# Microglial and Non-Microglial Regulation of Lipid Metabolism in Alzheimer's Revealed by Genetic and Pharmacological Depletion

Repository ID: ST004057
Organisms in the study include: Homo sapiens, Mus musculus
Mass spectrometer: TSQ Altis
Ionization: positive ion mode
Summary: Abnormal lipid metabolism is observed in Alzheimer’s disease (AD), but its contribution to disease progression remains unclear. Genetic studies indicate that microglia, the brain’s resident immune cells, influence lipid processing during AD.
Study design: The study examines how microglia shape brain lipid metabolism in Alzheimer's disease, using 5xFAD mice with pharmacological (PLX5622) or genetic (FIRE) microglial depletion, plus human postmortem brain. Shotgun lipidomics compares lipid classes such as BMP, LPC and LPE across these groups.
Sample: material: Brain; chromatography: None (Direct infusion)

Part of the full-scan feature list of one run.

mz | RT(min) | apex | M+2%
677.7 | 6.13 | 2.1e5 | -
839.2 | 6.13 | 2.0e5 | -
676.6 | 6.13 | 1.9e5 | -
993.5 | 6.13 | 1.8e5 | -
980.6 | 6.13 | 1.7e5 | -
974.1 | 6.13 | 1.6e5 | -
821.8 | 6.14 | 2.5e5 | -
895.2 | 6.14 | 1.8e5 | -
898.7 | 6.14 | 1.7e5 | -
924.1 | 6.14 | 1.6e5 | -
992.2 | 6.14 | 1.3e5 | -
994.9 | 6.14 | 1.0e5 | -
698.0 | 6.15 | 2.2e5 | -
949.6 | 6.15 | 2.1e5 | -
664.0 | 6.15 | 2.0e5 | -
996.6 | 6.15 | 2.0e5 | -
878.8 | 6.15 | 1.8e5 | -
875.0 | 6.15 | 1.6e5 | -
911.1 | 6.15 | 1.5e5 | -
968.1 | 6.15 | 1.2e5 | -
901.4 | 6.17 | 2.2e5 | -
984.0 | 6.17 | 1.7e5 | -
937.6 | 6.17 | 1.7e5 | -
912.9 | 6.17 | 1.4e5 | -
830.9 | 6.18 | 2.3e5 | -
712.9 | 6.18 | 2.3e5 | -
827.6 | 6.18 | 2.1e5 | -
982.8 | 6.18 | 1.4e5 | -
744.3 | 6.19 | 2.6e5 | -
882.2 | 6.19 | 2.5e5 | -
848.0 | 6.19 | 2.4e5 | -
884.6 | 6.19 | 2.4e5 | -
884.1 | 6.19 | 2.3e5 | -
714.8 | 6.19 | 1.9e5 | -
969.2 | 6.19 | 1.7e5 | -
976.0 | 6.19 | 1.7e5 | -
942.5 | 6.19 | 1.5e5 | -
747.9 | 6.21 | 2.1e5 | -
932.2 | 6.21 | 2.0e5 | -
865.0 | 6.21 | 1.6e5 | -
